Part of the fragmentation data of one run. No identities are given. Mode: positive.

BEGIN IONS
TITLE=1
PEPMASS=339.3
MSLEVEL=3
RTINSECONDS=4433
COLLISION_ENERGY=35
157.1 75
209.4 27
213.1 8
219.1 25
227.2 100
237.3 21
241.2 9
255.2 25
269.3 98
283.3 66
END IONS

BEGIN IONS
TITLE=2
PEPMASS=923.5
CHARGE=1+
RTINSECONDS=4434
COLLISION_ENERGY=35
423.5 77
424.3 81
425.4 100
567.2 78
568.1 56
568.7 30
581.2 32
583.5 46
727.3 91
730.0 35
745.3 29
766.6 24
884.1 65
907.6 44
END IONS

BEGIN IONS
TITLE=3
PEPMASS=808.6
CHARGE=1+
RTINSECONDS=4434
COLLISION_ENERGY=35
552.5 2
650.5 57
690.6 64
754.3 10
755.0 5
772.5 55
773.1 2
790.5 100
END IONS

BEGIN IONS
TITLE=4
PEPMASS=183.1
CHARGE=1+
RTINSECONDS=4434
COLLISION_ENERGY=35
129.0 10
146.9 50
164.9 100
END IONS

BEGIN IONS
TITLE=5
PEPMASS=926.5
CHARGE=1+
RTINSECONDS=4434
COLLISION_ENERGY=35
324.1 27
350.4 8
407.0 19
418.4 14
424.4 20
426.2 29
546.7 16
569.2 58
570.6 100
581.3 20
582.0 64
583.2 42
584.6 29
728.3 32
END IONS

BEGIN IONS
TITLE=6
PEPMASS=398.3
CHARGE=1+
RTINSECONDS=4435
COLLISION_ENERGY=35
138.8 6
149.0 13
157.0 10
167.1 16
181.2 11
219.1 61
227.1 16
237.1 79
241.3 19
255.1 28
269.2 32
283.2 28
339.3 100
380.3 10
END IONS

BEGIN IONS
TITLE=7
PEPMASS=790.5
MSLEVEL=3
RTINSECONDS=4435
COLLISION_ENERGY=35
216.5 14
292.0 4
362.3 11
690.2 6
754.6 11
772.3 100
773.0 7
END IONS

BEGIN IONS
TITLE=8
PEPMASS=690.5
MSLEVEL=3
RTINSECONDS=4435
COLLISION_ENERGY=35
313.0 100
END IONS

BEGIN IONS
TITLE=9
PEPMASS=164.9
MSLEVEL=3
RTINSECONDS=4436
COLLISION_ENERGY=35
129.0 30
147.0 100
END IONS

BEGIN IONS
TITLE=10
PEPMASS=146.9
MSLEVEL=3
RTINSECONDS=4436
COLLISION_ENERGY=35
68.9 100
85.1 11
101.2 5
111.0 12
128.9 57
END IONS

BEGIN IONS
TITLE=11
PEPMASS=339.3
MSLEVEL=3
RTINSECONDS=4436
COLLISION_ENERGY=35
156.9 35
219.2 19
226.9 59
237.1 61
241.2 38
255.0 21
269.3 100
282.9 5
END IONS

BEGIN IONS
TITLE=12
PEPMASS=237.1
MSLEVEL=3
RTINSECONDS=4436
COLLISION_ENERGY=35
80.9 14
85.3 57
94.5 24
107.1 44
109.0 28
148.8 12
151.0 22
153.1 28
163.2 20
179.2 25
193.1 21
219.3 100
END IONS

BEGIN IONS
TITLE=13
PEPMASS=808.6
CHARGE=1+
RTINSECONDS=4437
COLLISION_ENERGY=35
650.4 53
690.6 66
754.3 10
772.5 46
790.5 100
END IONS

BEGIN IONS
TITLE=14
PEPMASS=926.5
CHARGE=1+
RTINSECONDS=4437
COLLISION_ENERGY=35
407.6 95
424.5 45
426.6 35
558.7 39
568.0 91
569.4 32
584.3 36
600.7 37
602.2 36
727.5 100
728.3 72
795.3 30
860.4 98
907.7 48
END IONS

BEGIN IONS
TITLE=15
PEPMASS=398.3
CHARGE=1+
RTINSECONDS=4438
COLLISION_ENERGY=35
149.0 9
152.9 24
156.9 13
167.0 12
212.9 6
219.2 54
227.2 9
237.2 81
241.1 14
255.2 25
269.2 36
283.2 22
339.2 100
380.4 14
END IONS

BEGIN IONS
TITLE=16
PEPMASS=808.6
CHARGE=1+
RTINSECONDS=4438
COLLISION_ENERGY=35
298.4 3
357.5 4
650.4 63
651.5 36
669.9 3
690.6 84
691.6 40
754.6 37
755.6 24
772.5 48
773.5 55
790.5 75
791.5 100
END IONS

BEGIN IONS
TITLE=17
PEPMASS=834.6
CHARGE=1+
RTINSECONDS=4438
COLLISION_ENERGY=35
586.4 3
597.4 3
675.6 2
676.6 39
693.5 4
700.8 3
716.5 58
780.4 6
798.6 45
800.8 2
815.9 7
816.6 100
END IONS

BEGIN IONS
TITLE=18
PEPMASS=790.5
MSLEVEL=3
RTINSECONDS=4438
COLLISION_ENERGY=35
222.5 8
395.2 3
650.6 7
754.7 7
772.6 100
END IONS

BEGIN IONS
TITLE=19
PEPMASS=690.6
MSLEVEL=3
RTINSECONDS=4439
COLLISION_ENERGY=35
252.9 55
496.3 100
590.3 90
END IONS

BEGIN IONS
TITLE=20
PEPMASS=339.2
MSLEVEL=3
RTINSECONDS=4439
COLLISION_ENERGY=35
111.2 9
170.1 6
193.1 13
219.2 44
226.9 26
237.3 100
241.1 23
255.4 13
269.0 44
283.3 38
END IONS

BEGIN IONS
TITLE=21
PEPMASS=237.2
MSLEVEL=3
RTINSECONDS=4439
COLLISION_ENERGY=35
121.1 100
123.1 78
124.9 73
149.3 74
152.5 33
219.4 93
END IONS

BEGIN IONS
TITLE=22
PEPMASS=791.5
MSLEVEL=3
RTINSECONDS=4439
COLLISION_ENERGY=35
604.6 8
651.4 42
772.9 54
773.8 100
END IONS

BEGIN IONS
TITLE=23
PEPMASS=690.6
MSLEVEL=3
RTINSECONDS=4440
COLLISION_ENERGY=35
377.6 82
399.3 32
468.0 58
490.1 100
END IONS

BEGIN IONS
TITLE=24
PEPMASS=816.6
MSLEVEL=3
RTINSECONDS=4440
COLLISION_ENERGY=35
301.0 72
537.8 8
586.3 100
734.5 26
798.7 95
END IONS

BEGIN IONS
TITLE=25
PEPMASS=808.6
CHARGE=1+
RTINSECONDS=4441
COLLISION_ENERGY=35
248.9 5
650.5 58
670.7 12
690.5 78
754.0 7
754.6 7
772.6 56
774.2 11
790.5 100
791.2 3
END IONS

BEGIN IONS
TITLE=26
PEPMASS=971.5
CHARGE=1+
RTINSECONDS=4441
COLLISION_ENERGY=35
332.3 100
END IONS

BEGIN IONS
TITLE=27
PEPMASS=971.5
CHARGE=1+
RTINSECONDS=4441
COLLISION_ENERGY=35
276.4 42
285.7 38
464.8 57
486.6 43
548.7 50
650.4 83
790.8 64
843.7 66
916.0 51
954.0 100
END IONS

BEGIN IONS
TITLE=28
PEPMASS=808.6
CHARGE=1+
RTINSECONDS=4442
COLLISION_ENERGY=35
337.8 3
579.0 4
593.4 2
650.4 58
651.4 40
690.4 61
691.5 54
754.5 21
755.5 30
772.6 71
773.5 71
790.5 100
791.5 86
END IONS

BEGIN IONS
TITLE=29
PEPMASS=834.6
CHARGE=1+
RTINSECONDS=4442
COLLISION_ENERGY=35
676.5 30
716.6 33
780.7 18
798.5 56
815.3 6
816.4 100
817.2 6
END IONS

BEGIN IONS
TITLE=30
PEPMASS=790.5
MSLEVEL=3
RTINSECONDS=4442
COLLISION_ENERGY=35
272.0 4
650.1 2
744.3 4
754.2 31
772.5 100
END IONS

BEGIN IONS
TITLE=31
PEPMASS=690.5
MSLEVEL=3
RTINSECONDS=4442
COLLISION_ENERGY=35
244.3 49
349.5 100
END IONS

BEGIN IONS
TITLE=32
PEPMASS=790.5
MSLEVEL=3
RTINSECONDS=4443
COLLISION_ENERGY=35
212.3 3
478.3 15
699.8 8
772.5 100
END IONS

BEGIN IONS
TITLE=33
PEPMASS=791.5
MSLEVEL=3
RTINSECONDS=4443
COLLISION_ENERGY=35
432.6 6
589.7 8
602.8 14
690.5 64
737.4 23
772.6 46
773.5 100
END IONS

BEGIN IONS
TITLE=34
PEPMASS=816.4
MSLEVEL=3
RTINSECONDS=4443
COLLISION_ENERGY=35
454.2 100
581.2 55
611.4 31
END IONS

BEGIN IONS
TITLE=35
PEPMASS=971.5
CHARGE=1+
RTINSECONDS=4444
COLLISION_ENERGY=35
483.1 26
671.4 42
791.7 51
873.5 13
905.5 43
913.8 100
934.5 33
947.5 82
953.2 52
END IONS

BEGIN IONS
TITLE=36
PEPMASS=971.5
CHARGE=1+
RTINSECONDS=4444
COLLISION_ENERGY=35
634.0 23
712.7 93
745.6 63
756.5 50
890.4 100
952.7 68
END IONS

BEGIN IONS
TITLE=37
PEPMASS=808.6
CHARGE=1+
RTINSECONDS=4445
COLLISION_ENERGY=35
650.5 43
651.6 21
690.5 76
691.6 29
754.6 8
755.5 7
772.6 62
773.6 34
790.5 100
791.5 63
END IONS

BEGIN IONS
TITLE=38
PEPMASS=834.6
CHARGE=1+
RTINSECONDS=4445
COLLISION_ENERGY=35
504.5 4
536.4 3
672.3 3
676.5 49
693.4 3
716.4 75
718.8 2
780.7 11
797.7 8
798.5 79
816.6 100
END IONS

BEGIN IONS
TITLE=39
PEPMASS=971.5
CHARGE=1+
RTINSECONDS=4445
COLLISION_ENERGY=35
913.7 100
END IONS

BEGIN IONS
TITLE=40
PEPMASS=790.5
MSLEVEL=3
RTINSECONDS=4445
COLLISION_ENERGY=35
534.5 3
754.6 11
770.9 2
772.4 100
END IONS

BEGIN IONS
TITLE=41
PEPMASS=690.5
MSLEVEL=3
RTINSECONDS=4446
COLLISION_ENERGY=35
634.5 100
642.2 19
END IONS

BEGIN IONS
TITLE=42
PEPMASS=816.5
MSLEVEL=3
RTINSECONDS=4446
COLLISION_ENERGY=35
286.7 58
686.7 37
798.4 100
END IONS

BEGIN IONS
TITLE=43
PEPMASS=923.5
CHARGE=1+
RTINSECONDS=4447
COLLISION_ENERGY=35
365.3 8
405.4 17
423.4 81
441.1 10
548.9 10
563.4 4
567.0 71
581.4 93
585.0 5
599.3 27
725.2 100
742.8 13
743.5 17
760.6 7
END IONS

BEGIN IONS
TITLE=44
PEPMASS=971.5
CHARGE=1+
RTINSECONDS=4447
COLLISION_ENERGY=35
593.6 36
613.9 22
722.0 16
788.9 14
810.0 14
909.0 100
END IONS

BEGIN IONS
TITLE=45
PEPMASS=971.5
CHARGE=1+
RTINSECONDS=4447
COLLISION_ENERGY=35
450.6 23
629.1 18
684.8 34
843.6 100
END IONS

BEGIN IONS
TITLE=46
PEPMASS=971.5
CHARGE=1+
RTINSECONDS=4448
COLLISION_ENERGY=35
508.7 13
627.3 23
934.7 100
939.0 46
END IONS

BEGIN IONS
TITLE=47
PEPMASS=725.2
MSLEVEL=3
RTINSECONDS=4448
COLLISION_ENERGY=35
217.3 54
278.4 100
339.3 37
398.7 56
549.2 26
581.5 58
END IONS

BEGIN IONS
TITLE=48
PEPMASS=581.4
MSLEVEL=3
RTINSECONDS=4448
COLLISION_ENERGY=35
203.2 22
229.1 25
235.3 24
268.9 18
293.3 30
295.6 32
335.4 21
365.3 26
391.0 63
405.5 100
407.4 24
423.2 41
445.6 19
517.6 24
END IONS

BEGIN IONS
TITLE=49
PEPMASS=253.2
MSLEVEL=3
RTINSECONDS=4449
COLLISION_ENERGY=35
188.3 32
211.1 100
END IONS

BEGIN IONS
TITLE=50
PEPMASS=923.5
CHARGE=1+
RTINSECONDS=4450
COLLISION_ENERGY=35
365.4 9
404.8 10
405.5 14
423.4 93
441.0 4
549.1 9
566.5 12
567.2 82
581.4 80
584.9 10
599.3 17
679.1 4
725.2 100
743.0 25
END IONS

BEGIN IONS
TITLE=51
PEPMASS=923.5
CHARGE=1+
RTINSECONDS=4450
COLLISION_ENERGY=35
405.5 19
423.3 61
424.4 19
567.0 52
568.2 9
581.4 56
582.4 14
585.0 14
599.4 16
600.3 9
725.2 100
726.3 32
743.1 26
743.8 9
END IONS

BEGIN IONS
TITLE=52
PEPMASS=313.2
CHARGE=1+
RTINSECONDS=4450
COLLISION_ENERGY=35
225.0 2
227.1 12
241.3 3
259.2 4
277.3 45
295.2 100
END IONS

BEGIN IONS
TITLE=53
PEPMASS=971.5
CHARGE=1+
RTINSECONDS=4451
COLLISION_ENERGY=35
313.8 83
579.8 100
END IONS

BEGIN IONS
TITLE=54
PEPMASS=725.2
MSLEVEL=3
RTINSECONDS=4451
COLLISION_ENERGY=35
403.4 24
405.6 19
581.3 100
END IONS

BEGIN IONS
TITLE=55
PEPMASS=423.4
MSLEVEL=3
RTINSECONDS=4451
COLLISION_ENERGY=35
173.2 8
201.0 11
219.1 23
227.4 46
243.4 15
253.2 18
271.5 83
299.2 8
365.5 100
390.0 16
405.5 48
END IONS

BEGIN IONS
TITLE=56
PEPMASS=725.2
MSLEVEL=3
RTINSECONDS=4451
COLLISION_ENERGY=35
204.4 100
423.4 73
588.6 25
END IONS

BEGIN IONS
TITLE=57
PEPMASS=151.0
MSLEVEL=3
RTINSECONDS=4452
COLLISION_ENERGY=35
94.7 100
113.3 17
116.4 32
124.7 71
END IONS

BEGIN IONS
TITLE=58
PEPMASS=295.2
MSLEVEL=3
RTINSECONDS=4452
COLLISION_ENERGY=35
113.2 3
122.9 5
146.8 2
155.2 2
161.0 2
189.3 2
217.2 3
218.8 2
225.1 3
231.3 3
239.4 3
241.3 4
259.2 11
277.3 100
END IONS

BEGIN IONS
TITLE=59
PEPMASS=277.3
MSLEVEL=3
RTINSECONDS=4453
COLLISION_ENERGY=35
108.8 15
119.0 16
121.2 20
135.1 25
137.2 31
149.3 19
163.0 29
179.3 10
185.2 100
187.0 42
191.1 36
221.1 13
241.2 78
259.4 55
END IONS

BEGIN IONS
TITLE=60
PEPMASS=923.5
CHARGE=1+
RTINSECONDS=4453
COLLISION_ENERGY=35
365.7 10
405.3 35
423.4 100
441.3 15
549.3 10
567.1 64
567.7 22
581.4 74
585.0 5
599.3 14
678.2 4
725.1 92
743.0 15
793.7 7
END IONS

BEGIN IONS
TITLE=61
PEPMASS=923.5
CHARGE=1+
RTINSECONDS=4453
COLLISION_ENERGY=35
407.6 18
423.3 45
424.5 65
550.4 32
567.0 21
568.1 30
581.2 45
582.1 50
582.8 18
600.5 16
725.8 100
726.5 71
744.0 16
751.6 13
END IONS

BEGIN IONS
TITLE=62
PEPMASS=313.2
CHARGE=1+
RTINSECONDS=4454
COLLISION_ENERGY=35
207.2 3
209.1 2
227.0 14
259.2 4
277.3 43
295.2 100
END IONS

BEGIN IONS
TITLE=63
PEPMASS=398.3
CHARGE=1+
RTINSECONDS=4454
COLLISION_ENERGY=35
156.8 13
219.3 35
220.2 46
227.1 14
237.1 47
238.2 49
242.3 17
255.1 14
269.3 23
270.0 15
283.2 12
284.2 17
339.1 42
340.3 100
END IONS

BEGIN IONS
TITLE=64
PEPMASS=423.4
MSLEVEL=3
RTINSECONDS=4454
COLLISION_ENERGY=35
189.1 24
201.1 32
202.8 11
217.3 35
241.1 15
257.3 45
269.2 89
299.1 8
327.5 28
334.8 100
335.5 46
405.3 52
END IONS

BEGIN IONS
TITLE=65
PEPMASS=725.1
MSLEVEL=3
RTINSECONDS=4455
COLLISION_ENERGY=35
249.8 100
633.3 70
END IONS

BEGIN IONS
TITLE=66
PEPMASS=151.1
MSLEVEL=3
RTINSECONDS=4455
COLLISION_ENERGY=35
133.0 100
END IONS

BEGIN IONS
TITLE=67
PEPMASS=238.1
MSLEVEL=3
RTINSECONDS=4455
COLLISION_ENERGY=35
210.1 100
END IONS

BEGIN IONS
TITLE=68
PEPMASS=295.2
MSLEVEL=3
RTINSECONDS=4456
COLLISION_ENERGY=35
181.2 5
185.4 3
199.1 4
203.1 2
211.1 3
241.3 5
259.3 5
277.2 100
END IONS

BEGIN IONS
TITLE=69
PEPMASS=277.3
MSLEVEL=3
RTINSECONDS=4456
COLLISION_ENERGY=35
81.1 13
107.1 24
111.3 7
135.0 27
149.1 50
158.9 10
163.1 34
177.2 16
195.3 26
199.2 12
231.4 16
235.2 21
241.1 46
259.2 100
END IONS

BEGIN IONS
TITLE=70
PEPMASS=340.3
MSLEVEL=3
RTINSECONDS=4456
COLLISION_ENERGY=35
157.0 19
199.1 10
209.6 12
219.3 62
220.2 100
227.9 13
236.9 19
238.2 24
254.9 16
256.3 19
270.4 10
272.2 8
284.5 19
304.1 15
END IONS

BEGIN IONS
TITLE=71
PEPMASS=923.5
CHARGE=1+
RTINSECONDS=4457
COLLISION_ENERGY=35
406.2 28
423.6 37
424.4 63
442.4 21
477.2 23
546.5 27
568.1 27
581.5 8
618.6 11
644.1 11
690.3 14
726.1 100
744.3 82
888.5 40
END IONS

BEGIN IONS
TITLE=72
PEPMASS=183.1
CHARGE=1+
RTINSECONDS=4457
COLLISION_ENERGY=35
128.9 12
146.8 52
164.9 100
END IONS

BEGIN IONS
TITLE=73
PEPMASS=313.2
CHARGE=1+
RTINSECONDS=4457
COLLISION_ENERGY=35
209.3 3
227.0 12
259.2 3
277.3 31
295.2 100
END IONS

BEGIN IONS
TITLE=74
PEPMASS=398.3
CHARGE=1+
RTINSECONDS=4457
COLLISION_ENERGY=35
149.0 9
152.2 13
167.0 12
214.2 7
220.3 15
237.5 14
242.3 13
256.2 18
270.3 7
283.8 25
298.4 25
339.2 31
340.3 100
350.0 8
END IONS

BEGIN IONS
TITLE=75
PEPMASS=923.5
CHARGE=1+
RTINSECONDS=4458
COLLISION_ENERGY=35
327.4 40
370.4 53
423.1 15
424.4 100
486.3 22
581.5 21
582.2 36
585.0 53
653.6 86
726.8 57
744.7 67
763.3 20
807.5 28
889.5 45
END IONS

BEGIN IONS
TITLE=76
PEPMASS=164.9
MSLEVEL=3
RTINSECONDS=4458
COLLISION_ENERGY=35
69.0 3
129.0 26
130.4 2
146.9 100
END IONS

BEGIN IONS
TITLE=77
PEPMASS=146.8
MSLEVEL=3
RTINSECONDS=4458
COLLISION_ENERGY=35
69.0 100
128.9 44
END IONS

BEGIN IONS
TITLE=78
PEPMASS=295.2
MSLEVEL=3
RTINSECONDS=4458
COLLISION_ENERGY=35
88.3 6
133.3 3
149.1 4
166.9 2
178.9 2
185.1 9
221.3 4
237.5 12
240.6 3
241.3 11
253.6 3
259.2 13
277.2 100
286.8 3
END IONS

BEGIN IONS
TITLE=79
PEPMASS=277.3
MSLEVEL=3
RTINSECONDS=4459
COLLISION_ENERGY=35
109.1 22
135.0 29
149.1 30
161.0 32
163.0 70
187.1 31
189.3 22
195.2 23
203.2 21
217.2 56
219.1 23
231.2 28
241.2 95
259.3 100
END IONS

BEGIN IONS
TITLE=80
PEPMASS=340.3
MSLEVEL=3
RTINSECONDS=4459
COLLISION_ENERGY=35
143.9 14
182.2 4
219.2 32
220.2 17
237.3 37
238.4 90
242.5 22
255.3 64
256.3 100
269.1 21
269.9 19
283.2 11
298.1 30
END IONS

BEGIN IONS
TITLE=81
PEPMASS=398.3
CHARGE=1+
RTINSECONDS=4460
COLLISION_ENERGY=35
148.9 5
153.2 7
157.0 10
163.0 9
167.1 6
181.1 7
219.2 44
237.2 66
241.1 9
255.1 23
269.2 25
283.3 28
297.2 9
339.2 100
END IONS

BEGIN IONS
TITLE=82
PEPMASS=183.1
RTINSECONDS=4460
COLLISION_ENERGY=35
129.0 10
146.9 53
165.0 100
END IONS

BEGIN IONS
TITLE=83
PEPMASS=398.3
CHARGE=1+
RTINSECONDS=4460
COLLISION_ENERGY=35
150.8 11
219.0 14
220.2 44
237.2 18
238.2 19
241.1 16
270.2 28
283.3 21
284.2 24
297.6 17
339.4 19
340.4 100
380.3 13
381.3 14
END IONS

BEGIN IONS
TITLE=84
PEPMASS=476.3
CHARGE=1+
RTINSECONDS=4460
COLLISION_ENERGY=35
335.4 100
458.4 5
END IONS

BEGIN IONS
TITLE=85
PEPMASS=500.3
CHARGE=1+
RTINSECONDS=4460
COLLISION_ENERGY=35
359.2 100
482.4 8
END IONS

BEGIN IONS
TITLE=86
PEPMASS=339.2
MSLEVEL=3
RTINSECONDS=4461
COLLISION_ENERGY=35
125.0 10
137.0 12
149.5 20
151.1 14
153.3 38
157.0 14
219.1 69
227.1 48
237.2 50
241.2 27
255.2 26
269.1 100
297.4 10
324.7 22
END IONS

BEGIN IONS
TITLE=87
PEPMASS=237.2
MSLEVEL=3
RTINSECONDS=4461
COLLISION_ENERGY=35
109.2 14
110.8 18
122.7 18
127.2 7
135.2 17
137.1 16
149.1 27
219.1 100
END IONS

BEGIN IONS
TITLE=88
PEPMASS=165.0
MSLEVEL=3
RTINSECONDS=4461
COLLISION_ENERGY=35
87.0 2
129.0 36
146.9 100
END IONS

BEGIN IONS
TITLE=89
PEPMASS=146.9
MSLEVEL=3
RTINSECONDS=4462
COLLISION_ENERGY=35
68.9 100
84.9 5
87.0 9
110.9 9
128.5 9
129.1 4
END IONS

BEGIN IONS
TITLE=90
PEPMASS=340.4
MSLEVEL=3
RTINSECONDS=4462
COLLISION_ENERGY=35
150.0 14
172.9 16
185.1 32
220.5 47
237.1 13
238.3 100
256.3 69
270.3 44
284.4 16
298.4 61
END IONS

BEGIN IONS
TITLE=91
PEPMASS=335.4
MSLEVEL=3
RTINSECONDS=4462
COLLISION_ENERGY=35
95.0 17
105.1 24
119.2 14
121.0 46
128.9 22
135.1 100
145.1 46
146.9 35
161.1 22
163.0 64
173.3 40
186.9 22
248.9 22
261.4 59
END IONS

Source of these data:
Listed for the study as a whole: food metagenome, blank sample
MS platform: LTQ-FT (Thermo Fisher Scientific)
Sample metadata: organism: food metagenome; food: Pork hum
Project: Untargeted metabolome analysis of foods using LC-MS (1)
